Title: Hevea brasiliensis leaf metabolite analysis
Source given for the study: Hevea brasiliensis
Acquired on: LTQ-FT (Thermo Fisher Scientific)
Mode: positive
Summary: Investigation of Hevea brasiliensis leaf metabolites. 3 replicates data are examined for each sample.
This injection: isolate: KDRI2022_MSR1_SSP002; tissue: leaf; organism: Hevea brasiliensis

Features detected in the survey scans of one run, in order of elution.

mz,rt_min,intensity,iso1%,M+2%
236.184,22.30,1.3e4,-,-
374.108,22.30,6.5e3,-,-
379.039,22.35,2.3e4,-,-
379.064,22.35,1.4e4,-,-
365.121,22.35,1.3e4,-,-
540.947,22.35,9.3e3,-,-
249.206,22.35,5.8e3,-,-
553.262,22.37,1.3e4,-,-
491.336,22.37,7.9e3,-,-
843.455,22.37,6.3e3,-,-
612.209,22.37,5.8e3,-,-
305.143,22.42,5.6e3,-,-
818.983,22.42,5.4e3,-,-
236.185,22.45,9.8e3,-,-
381.036,22.47,9.5e3,-,-
387.163,22.47,6.1e3,-,-
382.029,22.47,5.4e3,-,-
406.171,22.50,2.9e4,21,-
411.126,22.50,2.8e4,22,-
379.039,22.50,2.2e4,-,-
469.354,22.50,2.0e4,-,-
1119.726,22.50,1.3e4,-,-
473.097,22.50,1.2e4,-,-
411.115,22.50,6.6e3,-,-
441.137,22.50,6.4e3,-,-
309.004,22.50,5.8e3,-,-
411.123,22.50,5.5e3,-,-
406.160,22.52,6.2e3,-,-
378.032,22.54,2.3e4,-,-
304.641,22.54,1.2e4,30,-
377.178,22.54,7.0e3,-,-
399.090,22.54,5.6e3,-,-
1019.225,22.57,1.3e4,49,-
492.171,22.57,1.0e4,-,-
561.194,22.57,1.0e4,-,-
556.238,22.57,9.3e3,-,-
497.127,22.57,6.9e3,-,-
529.302,22.57,5.4e3,-,-
265.155,22.59,1.6e4,-,-
540.947,22.59,6.5e3,-,-
551.284,22.59,6.4e3,-,-
439.157,22.62,7.6e3,-,-
309.998,22.64,3.3e4,17,-
579.150,22.64,7.1e3,-,-
491.335,22.69,5.4e3,-,-
360.128,22.71,8.8e3,-,-
420.222,22.71,6.7e3,-,-
1123.648,22.74,1.0e4,-,-
425.178,22.79,1.2e4,-,-
540.947,22.79,1.1e4,-,-
232.055,22.79,6.7e3,-,-
470.357,22.79,5.8e3,-,-
305.136,22.79,5.6e3,-,-
365.084,22.81,2.9e4,-,-
311.995,22.81,1.5e4,-,-
236.184,22.81,1.3e4,-,-
427.055,22.81,7.5e3,-,-
360.120,22.81,6.7e3,-,-
449.107,22.81,6.6e3,-,-
208.039,22.81,6.5e3,-,-
361.132,22.81,5.9e3,-,-
1103.703,22.81,5.6e3,-,-
377.178,22.83,7.0e3,-,-
814.989,22.86,7.8e3,45,-
469.354,22.88,1.8e4,-,-
506.171,22.88,6.6e3,-,-
382.029,22.88,5.5e3,-,-
405.459,22.88,5.4e3,-,-
505.168,22.91,2.7e4,12,-
500.213,22.91,1.8e4,-,-
304.642,22.96,9.1e3,-,-
511.142,22.96,7.0e3,-,-
403.156,22.96,7.0e3,-,-
773.174,22.98,1.3e4,45,-
426.597,22.98,1.3e4,-,-
506.187,22.98,8.7e3,-,-
452.286,22.98,8.0e3,-,-
795.182,22.98,6.6e3,-,-
774.204,22.98,6.2e3,-,-
463.158,23.01,2.6e4,18,-
449.108,23.01,2.3e4,20,-
311.995,23.01,1.5e4,-,-
540.612,23.01,1.4e4,-,-
304.635,23.01,9.1e3,-,-
457.241,23.01,7.4e3,-,-
795.155,23.01,7.3e3,-,-
405.208,23.01,6.1e3,-,-
398.202,23.03,1.8e4,-,-
381.036,23.03,8.9e3,-,-
465.128,23.03,5.9e3,-,-
404.161,23.03,5.7e3,-,-
420.187,23.06,6.5e3,-,-
339.107,23.10,1.2e4,-,-
361.089,23.10,9.3e3,-,-
493.168,23.13,1.8e4,-,-
627.156,23.13,1.1e4,-,-
379.039,23.15,2.1e4,13,-
377.042,23.18,2.8e4,-,-
939.233,23.18,2.7e4,46,-
579.162,23.18,2.4e4,26,-
699.191,23.18,2.0e4,30,-
289.575,23.18,1.4e4,20,-
663.102,23.18,1.4e4,46,-
459.108,23.18,1.1e4,-,-
464.087,23.18,1.0e4,-,-
715.155,23.18,9.8e3,34,-
947.382,23.18,8.9e3,62,-
694.235,23.18,8.2e3,-,-
289.578,23.18,7.5e3,38,-
457.112,23.18,7.4e3,-,-
370.592,23.18,6.8e3,-,-
383.072,23.18,6.7e3,-,-
601.132,23.18,6.0e3,-,-
721.172,23.18,5.7e3,-,-
1187.424,23.18,5.5e3,84,-
361.090,23.20,3.0e4,13,-
356.134,23.20,2.6e4,-,-
934.277,23.20,2.5e4,42,21
271.188,23.20,1.6e4,16,-
1174.320,23.20,1.2e4,50,-
289.569,23.20,1.2e4,-,-
478.102,23.20,9.5e3,-,-
425.178,23.20,7.5e3,-,-
1179.274,23.20,6.9e3,-,-
249.206,23.20,6.5e3,-,-
420.223,23.20,6.2e3,-,-
955.198,23.20,5.6e3,93,-
669.120,23.20,5.5e3,-,-
289.573,23.20,5.4e3,53,-
344.133,23.23,1.1e4,-,-
236.184,23.25,1.3e4,-,-
356.136,23.25,1.2e4,-,-
922.278,23.25,7.0e3,-,-
411.060,23.28,6.6e3,-,-
687.190,23.33,9.9e3,-,-
349.081,23.33,8.4e3,-,-
703.155,23.33,7.6e3,-,-
667.852,23.33,5.7e3,-,-
339.100,23.35,1.5e4,19,-
250.571,23.35,1.1e4,-,-
349.086,23.35,1.0e4,-,-
339.104,23.35,9.9e3,-,-
458.202,23.35,9.9e3,-,-
344.126,23.35,8.4e3,19,-
361.081,23.35,5.9e3,-,-
733.233,23.38,1.1e4,-,-
1152.347,23.38,1.0e4,-,-
1157.302,23.38,8.8e3,-,-
249.206,23.38,6.8e3,-,-
463.143,23.38,6.7e3,-,-
587.137,23.38,6.5e3,-,-
390.176,23.40,2.9e4,19,-
488.213,23.40,1.4e4,-,-
395.121,23.40,1.1e4,-,-
767.275,23.43,6.2e3,-,-
390.166,23.43,5.6e3,-,-
399.165,23.45,3.0e4,-,-
439.145,23.45,2.5e4,23,-
439.153,23.45,2.4e4,44,-
434.189,23.45,1.2e4,-,-
249.206,23.45,6.5e3,-,-
493.152,23.45,5.6e3,-,-
501.128,23.48,1.1e4,-,-
219.575,23.48,6.0e3,-,-
219.579,23.50,8.3e3,-,-
311.995,23.53,1.7e4,13,-
236.184,23.53,1.3e4,-,-
386.160,23.53,1.1e4,-,-
811.903,23.53,8.0e3,-,-
219.576,23.53,7.8e3,-,-
311.001,23.53,6.3e3,-,-
382.029,23.53,5.4e3,-,-
1025.449,23.53,5.3e3,-,-
377.042,23.55,3.3e4,7,65
621.179,23.55,5.9e3,-,-
219.580,23.55,5.5e3,-,-
460.239,23.57,8.1e3,34,-
304.635,23.57,6.7e3,-,-
465.194,23.60,6.4e3,-,-
541.281,23.60,5.7e3,-,-
496.203,23.62,2.6e4,21,-
621.216,23.62,1.9e4,30,-
616.260,23.62,1.0e4,-,-
309.004,23.62,6.0e3,-,-
405.459,23.62,5.8e3,-,-
501.158,23.65,2.9e4,26,-
379.039,23.65,2.5e4,9,-
889.197,23.65,2.1e4,53,19
867.165,23.65,1.8e4,46,14
884.241,23.65,1.7e4,49,-
609.216,23.65,1.4e4,-,-
304.641,23.65,1.2e4,54,-
604.260,23.65,9.1e3,40,-
304.634,23.65,8.6e3,63,-
473.597,23.65,7.8e3,-,-
1123.647,23.65,7.5e3,-,-
889.177,23.65,6.0e3,74,-
889.145,23.65,5.6e3,42,-
496.186,23.65,5.5e3,-,-
867.198,23.67,2.8e4,-,-
405.208,23.67,6.8e3,39,-
494.110,23.69,5.8e3,83,-
464.212,23.72,6.4e3,-,-
447.186,23.72,5.9e3,-,-
868.201,23.74,1.4e4,32,-
515.172,23.77,7.6e3,-,-
311.001,23.77,5.3e3,-,-
494.111,23.79,8.6e3,56,-
377.042,23.81,3.2e4,-,-
379.038,23.81,2.2e4,-,-
355.103,23.81,2.1e4,-,-
515.174,23.81,2.0e4,-,-
510.218,23.81,1.9e4,-,-
1027.250,23.81,7.7e3,-,-
470.357,23.81,7.1e3,-,-
546.197,23.81,7.0e3,-,-
309.004,23.81,5.8e3,-,-
347.133,23.84,6.8e3,-,-
811.904,23.84,6.8e3,-,-
441.173,23.84,5.6e3,-,-
369.116,23.91,5.3e3,-,-
347.134,23.93,1.6e4,-,-
540.613,23.93,1.1e4,-,-
379.038,23.96,2.0e4,-,-
814.989,23.96,8.8e3,32,81
553.596,23.98,1.2e4,-,-
304.641,23.98,1.1e4,52,-
304.634,23.98,7.9e3,-,-
440.149,23.98,7.1e3,-,-
405.197,23.98,5.9e3,-,-
311.001,23.98,5.9e3,-,-
377.042,24.01,3.2e4,-,-
405.459,24.01,5.4e3,-,-
379.064,24.03,6.6e3,-,-
405.208,24.03,6.6e3,-,-
377.084,24.03,5.5e3,-,-
480.169,24.03,5.5e3,-,-
472.145,24.03,5.4e3,-,-
477.101,24.03,5.4e3,-,-
355.102,24.08,1.5e4,-,-
455.097,24.08,9.6e3,-,-
271.188,24.13,1.8e4,19,-
292.087,24.13,9.0e3,-,-
351.086,24.16,2.8e4,35,-
890.219,24.16,8.0e3,102,-
247.073,24.16,6.4e3,-,-
600.139,24.18,2.8e4,63,-
705.203,24.18,1.3e4,-,-
745.179,24.18,9.3e3,130,-
377.085,24.20,2.4e4,13,-
372.129,24.20,9.9e3,-,-
455.086,24.20,6.4e3,59,-
355.102,24.22,2.1e4,23,-
645.182,24.22,1.1e4,-,-
601.141,24.22,1.0e4,-,-
487.107,24.22,9.0e3,38,-
581.166,24.22,8.2e3,-,-
247.073,24.22,7.5e3,-,-
226.560,24.22,7.3e3,-,-
309.004,24.22,7.1e3,-,-
955.956,24.22,7.0e3,-,-
600.115,24.22,6.7e3,-,-
351.084,24.22,5.8e3,-,-
405.207,24.25,5.9e3,-,-
309.999,24.27,3.4e4,-,-
249.206,24.29,8.4e3,-,-
405.458,24.29,5.6e3,-,-
404.155,24.32,2.9e4,22,-
311.995,24.32,1.3e4,-,-
491.336,24.32,1.2e4,-,-
304.641,24.32,1.2e4,-,-
304.634,24.32,8.8e3,-,-
409.099,24.32,7.1e3,-,-
635.195,24.32,6.8e3,-,-
404.144,24.32,6.1e3,-,-
405.208,24.32,6.0e3,-,-
415.197,24.32,5.4e3,-,-
867.198,24.34,6.6e3,49,-
553.262,24.37,1.2e4,-,-
867.215,24.39,1.6e4,58,-
565.189,24.39,1.4e4,-,-
560.234,24.39,9.8e3,-,-
405.459,24.39,6.0e3,-,-
311.995,24.44,1.2e4,-,-
236.184,24.44,1.1e4,-,-
382.029,24.44,5.3e3,-,-
208.039,24.49,5.5e3,-,-
309.004,24.49,5.3e3,-,-
469.354,24.51,1.9e4,-,-
420.186,24.51,9.3e3,-,-
1123.646,24.51,9.0e3,-,-
509.168,24.54,1.2e4,-,-
425.141,24.54,8.9e3,-,-
487.176,24.54,7.8e3,-,-
325.140,24.54,7.6e3,-,-
487.186,24.54,7.5e3,-,-
504.202,24.54,7.4e3,-,-
571.145,24.54,7.4e3,-,-
504.212,24.54,6.7e3,-,-
309.999,24.56,3.2e4,-,-
440.182,24.56,5.8e3,-,-
779.202,24.61,3.0e4,32,-
420.187,24.61,1.7e4,-,-
271.188,24.61,1.5e4,-,-
757.181,24.61,1.5e4,28,-
757.205,24.61,1.4e4,-,-
425.142,24.61,1.4e4,-,-
418.600,24.61,9.8e3,-,-
249.206,24.61,7.8e3,-,-
503.216,24.61,5.9e3,-,-
779.162,24.61,5.8e3,-,-
311.995,24.64,1.4e4,-,-
652.115,24.64,1.1e4,-,-
540.947,24.64,9.7e3,-,-
369.118,24.64,7.8e3,-,-
779.186,24.64,7.8e3,23,-
382.029,24.64,6.4e3,-,-
657.070,24.66,1.1e4,-,-
369.118,24.71,1.2e4,-,-
375.126,24.71,7.8e3,-,-
753.258,24.71,5.3e3,-,-
374.145,24.78,3.1e4,-,-
379.100,24.78,2.9e4,14,-
1019.225,24.78,2.9e4,44,20
379.039,24.78,2.3e4,-,-
304.641,24.78,1.1e4,-,-
467.153,24.78,1.0e4,-,-
1041.207,24.78,8.6e3,-,-
462.197,24.78,8.3e3,-,-
304.634,24.78,7.9e3,-,-
353.087,24.78,6.6e3,-,-
374.135,24.78,6.3e3,-,-
379.090,24.78,5.7e3,-,-
406.243,24.81,2.9e4,31,-
411.188,24.83,1.0e4,-,-
473.170,24.83,9.1e3,-,-
393.076,24.83,6.9e3,-,-
411.196,24.85,8.0e3,-,-
393.069,24.85,7.4e3,19,-
1124.649,24.85,7.3e3,-,-
371.206,24.85,7.1e3,-,-
406.232,24.85,6.5e3,-,-
208.039,24.85,6.2e3,-,-
377.042,24.88,3.2e4,-,-
388.124,24.88,3.1e4,11,-
371.097,24.88,1.6e4,-,-
365.084,24.88,1.1e4,-,-
463.157,24.88,8.7e3,-,-
450.071,24.88,7.7e3,-,-
360.129,24.88,7.2e3,-,-
781.290,24.88,6.9e3,-,-
246.052,24.88,6.1e3,-,-
415.061,24.88,6.0e3,-,-
305.142,24.88,5.8e3,-,-
379.038,24.93,1.7e4,-,-
572.234,24.93,9.2e3,-,-
577.190,24.95,1.2e4,-,-
369.152,25.00,1.0e4,-,-
621.216,25.03,9.3e3,-,-
364.197,25.03,6.2e3,-,-
304.641,25.05,1.2e4,58,-
304.634,25.05,8.3e3,-,-
405.208,25.05,7.0e3,30,-
818.983,25.05,6.0e3,-,-
652.811,25.05,5.3e3,-,-
369.152,25.08,1.3e4,-,-
236.184,25.08,1.3e4,-,-
814.989,25.08,9.9e3,36,91
405.459,25.08,6.0e3,-,-
379.039,25.10,2.0e4,16,54
469.354,25.10,1.9e4,39,-
553.262,25.10,1.3e4,-,-
821.908,25.10,1.2e4,-,-
304.635,25.10,7.8e3,-,-
1124.648,25.10,5.9e3,-,-
427.267,25.18,8.1e3,-,-
1123.648,25.21,9.1e3,-,-
527.137,25.25,9.1e3,-,-
208.039,25.25,6.3e3,-,-
469.353,25.28,1.6e4,-,-
522.182,25.28,8.2e3,-,-
405.208,25.28,6.9e3,31,-
382.029,25.28,5.6e3,-,-
409.183,25.30,1.9e4,-,-
404.227,25.30,1.3e4,-,-
371.097,25.30,7.0e3,-,-
463.158,25.35,1.8e4,-,-
404.228,25.37,2.5e4,25,-
469.354,25.37,1.9e4,-,-
493.168,25.37,9.5e3,-,-
415.061,25.37,9.3e3,-,-
409.172,25.37,6.8e3,-,-
405.173,25.37,6.6e3,-,-
379.039,25.40,2.4e4,-,-
371.097,25.40,2.4e4,-,-
311.995,25.40,1.5e4,-,-
763.170,25.40,1.4e4,-,-
393.069,25.40,1.2e4,34,-
304.641,25.40,1.1e4,-,-
388.114,25.40,1.1e4,-,-
